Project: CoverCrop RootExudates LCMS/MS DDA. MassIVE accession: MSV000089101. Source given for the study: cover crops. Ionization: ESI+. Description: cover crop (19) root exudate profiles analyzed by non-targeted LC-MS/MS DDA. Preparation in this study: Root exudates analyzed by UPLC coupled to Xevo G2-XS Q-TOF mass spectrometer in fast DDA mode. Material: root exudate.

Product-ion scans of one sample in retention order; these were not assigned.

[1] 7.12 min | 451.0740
110.059|5.2
124.079|5.5
127.013|6.0
149.020|27.4
149.027|60.7
149.033|17.3
153.137|6.4
171.007|48.3
189.059|6.5
191.061|8.9
207.064|79.6
208.079|12.0
217.122|6.2
229.049|100.0
230.042|6.4
244.090|6.4
263.094|40.3
266.096|5.3
287.145|6.4
287.164|7.2
295.127|12.2
297.261|6.0
306.058|5.3
315.202|7.9
317.145|5.5
332.336|6.5
335.270|6.4
353.089|5.5
369.198|5.9
375.183|5.3
386.125|6.9
387.325|8.7
387.361|10.9
411.189|9.5
416.212|7.0
423.339|5.3

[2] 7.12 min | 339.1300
112.113|47.5
114.096|34.6
119.095|61.3
124.021|60.0
126.103|37.5
133.067|70.0
135.055|38.8
139.077|68.1
148.121|93.8
151.116|70.0
165.101|100.0
165.128|33.8
170.921|45.0
197.055|85.0
217.099|33.8
219.102|33.8
221.106|46.2
222.121|62.5
225.085|41.2
228.157|55.0
229.130|57.5
238.221|36.2
253.152|33.8
267.146|35.0
279.074|57.5
281.089|46.2
295.273|33.8
299.153|63.7
301.200|85.0
303.179|68.8
321.167|77.6
321.253|56.2
321.289|40.0
322.036|98.8
322.260|90.1
339.131|73.7

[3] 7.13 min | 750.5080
89.059|37.0
89.066|22.4
101.063|14.5
103.076|63.7
103.086|18.7
133.083|23.4
133.089|75.3
147.099|65.3
147.108|100.0
161.120|75.4
162.124|15.9
189.155|18.9
191.127|56.7
203.135|29.7
205.142|32.7
205.155|24.7
219.163|30.9
249.176|20.3
263.183|30.9
293.193|30.9
307.210|30.9
337.234|14.0
352.253|28.4
381.249|14.2
417.201|13.9
498.353|24.0
558.233|17.0
592.616|15.0
599.417|14.5
601.106|13.6
641.065|25.6
660.814|31.2
711.368|14.2
733.478|19.0
734.512|16.9
750.506|74.1

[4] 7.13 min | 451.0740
149.023|87.1
158.066|6.6
171.004|27.2
205.048|11.3
205.059|4.4
207.066|67.9
208.067|5.1
208.104|5.8
210.145|5.1
229.051|100.0
230.047|5.4
263.092|4.5
265.118|5.2
283.244|5.4
296.159|4.3
296.221|6.5
370.101|4.9
370.203|6.5
370.258|7.7
408.308|4.4
423.311|8.5
434.209|6.9

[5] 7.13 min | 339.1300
100.044|46.3
100.112|34.5
105.077|42.7
112.038|33.6
114.095|41.8
122.069|30.0
122.108|45.5
131.014|29.1
135.080|24.5
137.051|22.7
144.057|23.6
149.140|38.2
152.147|27.3
167.120|22.7
173.069|24.5
183.109|23.6
184.171|58.1
211.036|26.4
218.091|22.7
222.135|45.5
226.180|28.2
239.076|62.7
241.065|30.0
256.210|25.4
257.086|22.7
268.198|22.7
293.169|23.6
293.197|34.5
298.348|30.0
299.169|39.1
321.137|55.4
321.150|40.9
321.261|22.7
322.142|29.1
322.257|100.0
323.028|30.0

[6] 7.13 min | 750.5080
89.057|11.6
101.059|21.6
103.075|31.8
104.085|8.4
133.080|14.1
133.090|71.1
147.101|100.0
161.116|9.5
161.127|8.4
177.116|12.6
191.127|45.9
191.138|19.3
205.135|8.5
205.145|29.0
229.167|8.4
235.159|12.1
247.158|8.8
249.172|8.8
293.200|10.7
337.229|11.5
351.242|19.7
365.257|12.1
409.280|9.6
410.276|8.1
439.289|8.1
453.297|10.1
453.317|8.1
495.154|8.1
609.021|10.4
623.515|8.2
676.831|7.8
733.388|9.2
733.491|18.2
734.488|8.4
734.831|11.2
750.517|65.1

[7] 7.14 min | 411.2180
95.066|76.3
111.091|39.3
112.113|32.9
114.090|28.1
121.028|31.3
123.080|76.3
126.093|36.1
149.021|57.7
149.027|51.4
153.060|26.5
158.123|40.1
172.113|36.9
179.069|27.7
179.111|68.2
189.057|68.2
189.108|29.7
200.162|25.7
208.174|28.1
239.210|36.1
241.091|24.9
255.225|37.7
266.114|27.3
276.199|41.7
280.098|28.9
287.830|23.3
293.996|27.3
305.262|30.5
329.146|38.5
330.871|56.2
353.067|98.7
370.216|46.5
371.172|40.7
371.185|100.0
381.177|27.3
393.275|28.1
394.189|24.9

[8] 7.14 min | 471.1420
149.026|62.2
189.055|28.3
207.066|100.0
208.069|10.3
265.108|97.7
266.115|8.2
380.264|8.1
431.228|4.7

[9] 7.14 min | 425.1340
86.063|20.7
99.045|28.9
101.060|25.8
107.091|20.7
109.064|19.5
112.112|83.6
112.119|44.1
131.022|22.0
131.085|25.8
161.071|25.1
161.135|36.4
172.114|21.4
184.178|26.4
201.089|23.2
209.169|34.6
215.136|22.0
219.112|20.7
225.111|61.0
229.163|28.3
255.089|26.4
255.151|32.3
255.159|100.0
266.224|21.4
269.199|21.4
279.157|21.4
279.224|20.7
308.194|24.5
367.115|23.9
368.112|23.9
370.366|30.2
385.141|38.3
385.197|22.6
390.212|24.5
394.226|23.9
417.255|25.8

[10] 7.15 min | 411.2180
87.044|16.3
100.108|25.6
123.080|34.9
132.105|19.2
140.983|16.3
142.074|25.0
149.027|100.0
163.071|17.4
164.152|33.7
176.114|18.6
189.106|22.1
241.108|20.4
245.161|29.1
248.148|17.4
255.205|16.3
264.072|16.3
267.095|22.7
273.213|44.2
282.244|20.9
305.177|41.9
311.066|22.7
312.287|34.3
313.078|54.7
320.180|16.9
329.194|33.7
330.217|34.9
330.697|20.9
352.221|17.4
353.120|18.0
354.074|26.8
370.209|20.9
371.138|25.6
371.184|51.9
371.198|24.3
383.175|17.4
394.235|24.4

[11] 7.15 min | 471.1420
149.025|56.7
189.054|14.9
207.066|73.7
208.064|8.5
208.077|6.2
265.108|100.0
266.110|5.5
431.217|6.3

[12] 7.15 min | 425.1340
59.050|13.1
79.056|12.7
89.121|16.2
100.051|11.9
100.111|12.3
112.108|26.3
112.116|27.3
121.107|16.2
129.077|12.3
149.037|17.8
167.108|14.3
173.168|22.2
175.083|26.9
182.158|12.3
195.083|31.3
197.124|27.7
210.148|16.6
224.235|17.4
255.152|100.0
256.181|13.1
259.147|38.8
283.239|11.9
304.093|15.0
305.155|13.9
309.187|12.7
323.247|15.0
339.284|13.5
343.230|15.0
367.111|40.0
367.129|18.0
385.146|83.2
385.200|22.2
394.212|12.3
409.144|12.3
410.297|13.1
416.215|12.7

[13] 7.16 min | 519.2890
85.004|22.6
112.116|100.0
114.091|49.3
114.100|27.4
149.026|33.6
155.067|28.1
157.057|35.6
182.118|26.0
189.060|73.6
197.047|34.9
207.064|57.5
207.080|27.4
222.100|30.1
229.069|28.8
232.044|22.6
264.866|47.3
265.104|37.7
305.106|24.7
323.149|51.4
324.155|29.4
333.128|31.5
363.145|28.1
363.219|21.9
368.221|23.3
373.172|27.4
385.221|24.0
389.250|30.1
403.109|26.7
438.206|30.8
438.237|22.6
446.175|32.9
447.298|60.0
461.147|50.7
461.206|40.4
474.257|23.3
478.327|26.0

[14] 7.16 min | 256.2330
69.077|50.7
77.040|29.5
86.066|44.5
88.078|74.0
102.087|45.3
102.095|19.1
115.058|21.2
121.062|39.0
125.033|19.2
128.067|41.1
130.069|19.9
142.059|40.4
142.078|38.4
143.083|28.8
158.074|18.5
160.001|18.5
171.107|53.7
171.115|38.8
172.115|19.9
173.055|26.0
178.058|19.2
184.107|54.8
185.126|35.6
196.115|21.2
199.147|61.0
200.120|26.7
201.137|22.6
208.109|28.8
209.114|25.3
213.150|100.0
213.162|22.6
214.097|19.2
223.133|30.1
224.163|38.4
226.161|24.7
238.157|70.5

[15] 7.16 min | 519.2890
112.122|49.2
149.021|77.1
149.028|62.5
166.124|47.3
207.063|88.1
215.085|36.9
240.131|44.5
241.163|48.3
273.167|37.9
305.066|42.6
305.099|36.9
305.178|46.4
323.145|36.6
323.157|100.0
345.188|44.5
346.146|52.5
351.189|42.6
367.167|42.6
375.185|40.7
388.220|39.8
393.247|45.4
413.220|37.9
421.274|39.8
429.203|37.9
447.301|81.2
447.320|88.0
447.742|49.2
461.151|53.0
461.279|49.2
462.289|40.7
474.256|36.0
485.095|58.7
499.214|59.6
501.255|55.8
502.301|44.5
502.371|38.8

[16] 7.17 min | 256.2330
55.055|15.9
88.076|32.4
98.103|28.4
107.076|13.6
114.094|14.2
115.046|17.0
132.094|50.0
135.065|14.8
151.017|14.8
153.094|22.1
158.151|12.5
172.112|13.6
172.119|13.6
174.056|13.6
180.095|13.1
181.085|14.2
183.061|18.2
184.114|15.4
185.115|21.4
185.125|61.2
186.125|18.2
187.076|14.2
196.118|34.1
198.132|29.5
199.137|34.1
199.156|43.1
200.140|36.3
208.111|33.8
210.136|13.1
212.152|15.9
213.158|13.6
226.079|18.2
238.160|100.0
239.162|14.2
239.173|12.5
241.099|17.0

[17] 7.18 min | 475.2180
112.107|7.0
115.078|7.0
117.097|13.4
181.058|15.1
181.067|21.7
197.054|61.1
197.070|26.3
198.075|7.0
222.151|7.0
247.058|47.7
247.072|8.3
253.087|42.1
254.097|20.2
259.143|8.3
282.178|10.4
305.132|8.3
315.097|7.2
332.201|7.7
336.878|8.3
367.162|7.0
374.141|11.9
375.190|13.0
406.136|9.4
415.184|10.4
415.241|10.0
419.179|100.0
419.208|12.8
420.184|18.9
440.246|9.8
457.232|16.3

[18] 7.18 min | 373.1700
100.113|57.7
124.086|51.6
133.070|42.3
139.050|55.7
147.107|29.9
147.118|60.8
149.028|30.9
153.094|32.0
164.118|53.6
170.099|44.3
191.122|37.1
203.114|56.7
205.101|39.2
206.158|29.9
208.784|34.0
215.076|58.8
215.104|52.6
256.113|29.9
259.066|47.5
264.092|39.2
269.185|35.1
271.130|79.4
287.159|30.9
287.771|37.1
289.155|46.4
291.045|32.0
311.127|38.1
313.152|34.0
315.117|40.2
315.195|43.3
327.205|100.0
329.208|72.2
330.210|61.9
332.181|41.3
333.174|64.9
373.169|75.6

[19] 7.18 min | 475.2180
114.097|27.5
145.068|23.3
181.054|73.9
181.068|22.8
192.037|16.0
194.154|17.2
197.058|60.2
197.070|17.4
203.144|27.5
212.080|17.9
243.151|16.4
245.154|17.2
247.060|17.2
253.081|34.0
254.087|55.0
267.092|20.6
269.117|18.7
282.690|19.9
295.160|18.3
297.253|16.8
346.216|16.8
361.224|25.2
365.056|28.6
381.226|33.6
393.184|40.5
394.127|16.4
394.226|34.7
394.272|16.4
418.170|16.4
419.178|100.0
420.176|17.2
434.140|24.0
435.168|19.3
435.230|30.5
435.750|16.8
457.195|17.6

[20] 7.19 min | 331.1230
96.092|14.7
102.053|13.1
111.082|34.4
116.070|22.7
117.097|20.2
122.065|26.3
133.060|13.6
159.083|13.6
161.100|26.3
175.147|16.7
176.055|16.7
179.075|16.7
183.110|13.1
190.082|15.2
190.089|43.0
194.100|12.6
203.077|25.3
203.183|33.8
205.119|28.3
208.936|18.2
214.168|19.2
215.081|14.1
225.093|15.2
231.194|17.7
258.150|25.3
270.253|23.2
272.210|18.2
274.190|15.2
283.142|20.2
290.135|30.3
291.157|15.2
292.074|18.7
296.253|33.8
313.274|100.0
314.279|24.7
314.290|23.3

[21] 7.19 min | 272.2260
100.076|100.0
254.247|7.0

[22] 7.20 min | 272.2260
100.077|100.0
254.250|10.9

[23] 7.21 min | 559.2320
114.091|34.0
117.056|31.1
133.089|18.9
149.063|27.7
179.031|58.7
179.043|100.0
207.072|25.7
248.108|15.0
265.110|29.1
265.128|45.1
268.160|14.6
278.230|36.4
279.159|18.0
312.075|22.3
317.143|20.9
335.186|28.1
335.211|34.0
342.277|27.2
385.093|17.0
397.051|16.0
411.183|27.2
412.361|36.9
417.257|15.0
448.284|16.0
465.778|18.4
482.232|17.0
518.187|16.0
525.194|20.4
530.298|29.6
532.272|15.0

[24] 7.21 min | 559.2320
79.057|28.9
112.118|64.9
114.092|64.0
123.087|56.2
179.036|80.4
237.083|37.7
278.090|34.2
291.158|30.7
304.270|28.1
315.119|28.1
318.153|27.2
339.267|29.8
355.149|31.6
356.164|28.9
357.221|76.3
363.110|69.3
363.263|55.3
371.101|36.8
378.142|29.8
385.088|41.2
415.174|60.5
419.922|46.5
449.038|100.0
452.867|28.9
459.302|30.7
464.248|34.2
467.105|43.9
480.391|48.3
489.358|44.7
493.325|31.6
493.703|43.9
501.156|28.1
523.781|42.1
531.773|37.7
537.267|27.2
551.787|34.2

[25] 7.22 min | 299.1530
69.071|36.7
100.116|40.0
105.073|40.0
114.097|46.7
135.125|43.3
137.076|40.0
153.148|62.2
174.148|35.6
185.126|46.7
189.158|33.3
195.068|31.1
197.135|37.8
212.102|43.3
215.085|31.1
216.959|51.1
217.177|43.3
224.145|45.6
224.285|36.7
225.151|42.3
227.156|44.5
230.194|30.0
239.149|75.5
239.167|34.4
253.062|44.5
253.132|34.4
253.147|42.2
253.181|33.3
270.225|35.6
271.223|36.7
272.163|40.0
280.085|30.0
281.143|34.4
281.217|67.8
282.163|100.0
282.226|84.5
283.241|47.8

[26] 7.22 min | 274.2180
107.074|4.3
147.114|4.2
149.098|5.6
175.012|5.1
189.159|5.1
190.159|7.0
192.175|100.0
193.181|11.4

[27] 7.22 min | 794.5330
89.058|38.6
89.069|52.0
103.072|16.8
103.080|21.9
131.151|11.1
133.078|12.8
133.087|70.0
133.095|25.2
147.103|100.0
161.119|13.0
161.130|13.0
177.113|31.8
191.130|47.9
205.153|12.4
249.159|13.5
249.170|11.4
281.177|16.8
291.208|11.1
293.193|22.5
349.182|13.3
351.237|21.1
352.247|14.9
365.252|11.1
375.970|14.0
400.297|14.3
439.280|22.2
491.238|18.1
497.334|14.6
569.405|12.1
583.358|12.1
585.392|11.7
608.594|15.2
636.326|14.9
777.531|46.1
778.521|33.4
778.544|16.7

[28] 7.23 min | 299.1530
83.087|34.1
95.090|35.8
104.037|24.1
111.044|43.2
120.094|38.3
122.070|24.1
131.086|24.1
135.100|25.8
136.082|33.3
145.104|38.3
149.119|41.6
155.088|36.6
157.056|38.3
159.126|24.1
162.124|34.1
175.008|25.0
183.123|36.6
186.044|40.8
188.149|28.3
190.165|49.1
191.009|30.0
199.053|45.8
199.112|36.6
212.110|37.4
215.077|37.4
218.190|61.6
242.185|52.4
256.766|33.3
258.129|39.1
278.072|65.7
281.231|39.1
282.168|53.2
282.210|43.2
282.224|100.0
282.233|42.9
283.149|30.8

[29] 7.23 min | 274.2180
79.056|4.4
88.082|5.1
107.080|9.0
131.091|5.5
145.102|5.1
149.097|11.8
175.010|4.8
175.023|4.5
177.064|4.3
187.044|4.1
189.152|6.4
192.176|100.0
193.174|6.1
193.185|11.9
203.070|4.4
215.034|5.1
217.185|4.9
219.003|4.4
231.077|5.7
259.133|4.5

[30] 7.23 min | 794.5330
89.060|72.6
101.061|34.6
103.076|30.3
103.082|31.7
131.083|23.0
133.082|32.2
133.088|78.9
134.093|27.6
145.083|25.0
145.092|40.7
147.101|100.0
147.114|37.8
177.113|33.9
191.126|64.3
203.130|26.6
205.142|28.7
207.061|15.4
221.132|24.9
235.156|14.3
247.154|16.4
249.169|23.0
254.127|35.3
256.168|16.4
280.182|14.7
293.198|37.6
337.218|14.3
338.227|14.0
351.238|27.3
369.257|28.3
470.335|16.8
507.200|15.0
515.340|17.1
541.363|15.7
548.286|17.5
777.499|14.5
777.521|21.8

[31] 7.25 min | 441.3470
93.071|24.9
95.087|100.0
107.082|27.0
109.100|64.8
119.088|33.3
121.105|48.8
123.117|73.9
131.088|32.2
133.100|39.1
135.118|59.9
137.130|27.2
139.113|45.9
145.098|33.6
147.121|53.1
149.138|67.6
159.116|28.8
161.133|97.9
163.148|81.8
175.152|93.1
177.165|44.6
177.174|24.3
189.163|58.9
195.183|26.7
201.168|89.0
203.179|91.3
215.183|42.2
217.195|39.6
219.172|29.9
227.184|31.6
229.194|58.7
229.205|38.8
255.208|35.6
257.233|31.0
269.223|39.6
423.366|82.7
424.355|24.3

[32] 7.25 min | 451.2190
112.115|7.1
141.067|55.0
159.079|33.9
181.054|7.9
191.115|7.0
209.112|8.4
209.122|32.3
237.116|100.0
238.113|7.8
277.178|4.5
293.176|6.8
325.147|4.1
339.233|4.1
405.267|4.4
451.220|17.6

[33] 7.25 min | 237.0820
68.998|5.8
69.004|5.7
97.032|5.1
109.027|5.5
111.045|25.6
115.056|20.6
117.075|11.3
119.051|5.4
120.057|8.0
125.031|9.7
125.061|5.8
127.060|7.5
138.024|5.5
139.049|5.8
145.050|5.5
154.072|5.2
163.045|18.6
165.071|6.9
175.088|16.4
179.099|6.1
181.051|15.0
191.091|6.7
191.106|35.0
192.106|7.2
192.118|10.6
195.088|5.5
195.099|21.0
195.110|8.4
196.109|5.7
208.117|16.2
209.119|25.8
220.119|7.6
221.127|16.1
222.124|100.0
223.130|17.0
223.140|16.4

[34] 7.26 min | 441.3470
87.064|29.9
93.075|52.8
95.085|46.3
95.091|63.3
109.101|100.0
111.079|41.5
119.083|34.3
121.107|31.5
135.115|71.4
135.123|34.5
139.112|27.1
149.136|51.9
159.116|36.0
163.151|65.3
173.135|45.9
175.147|48.9
182.158|33.2
188.075|34.3
189.164|67.5
190.180|31.6
201.168|30.4
203.182|48.7
205.168|34.3
215.185|79.9
220.217|33.2
221.201|38.2
229.198|78.7
247.199|37.1
251.115|27.1
257.232|66.7
257.241|32.5
327.262|31.0
401.207|38.5
405.353|27.1
423.368|45.0
424.283|29.9

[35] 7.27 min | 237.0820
91.056|24.2
95.054|4.4
105.034|10.1
107.052|5.7
109.031|8.7
111.047|9.3
115.052|4.7
121.103|7.6
123.082|6.4
128.062|7.2
135.046|10.2
149.024|10.8
153.056|7.9
161.045|4.7
163.036|10.6
171.106|11.7
177.124|4.5
180.096|9.8
182.099|10.2
187.081|6.2
191.108|19.7
194.096|4.4
195.102|7.0
196.091|5.3
207.069|4.9
207.081|11.5
207.106|6.8
208.116|13.3
209.114|7.4
219.108|5.3
219.157|4.7
221.107|12.5
221.122|9.7
222.111|14.2
222.128|100.0
223.135|43.5

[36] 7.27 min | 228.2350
57.077|23.6
60.078|48.9
60.083|100.0
71.091|16.0
72.047|15.2
81.070|46.5
81.075|28.8
85.102|21.3
93.075|17.5
97.099|20.5
100.862|20.5
100.930|33.5
100.954|19.0
101.959|15.2
105.034|15.2
109.103|18.2
120.044|20.5
123.110|17.5
124.126|19.8
131.049|64.6
131.089|19.8
155.087|27.4
159.085|15.2
159.104|21.3
168.081|15.2
168.090|29.6
170.096|15.2
181.096|25.1
186.100|19.0
186.124|31.2
187.045|22.8
188.055|19.0
203.072|15.2
211.176|19.8
212.098|16.7
213.091|19.0

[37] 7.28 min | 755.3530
755.359|100.0
755.474|57.7

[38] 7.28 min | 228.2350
60.084|67.3
69.069|36.4
79.050|40.2
83.934|22.4
85.014|48.6
91.013|23.4
95.086|65.4
100.956|100.0
101.967|29.0
103.053|48.6
105.037|95.3
109.068|26.2
109.105|71.0
115.060|24.3
116.058|34.6
123.115|63.6
131.071|21.5
131.932|20.6
132.087|29.0
135.106|47.7
144.087|32.7
145.100|31.8
150.991|22.4
154.076|25.2
157.087|25.2
159.119|28.0
168.086|45.4
169.099|40.2
172.074|34.6
177.145|24.3
185.084|24.3
185.125|26.2
187.148|25.2
199.151|24.3
207.116|27.1
223.878|28.0

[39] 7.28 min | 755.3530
755.361|100.0
755.475|45.6

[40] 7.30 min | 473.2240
89.061|7.5
133.091|5.7
149.019|37.8
149.029|100.0
193.049|78.1
194.053|13.2
207.067|10.8
216.100|6.0
223.079|5.9
237.072|16.0
237.081|13.4
253.092|5.7
255.075|5.2
281.099|9.0
281.115|9.7
295.247|6.4
333.135|9.1
336.092|6.8
340.195|7.7
349.195|8.1
363.257|5.5
373.163|5.9
389.233|7.4
391.295|13.1
392.302|8.6
432.211|8.4
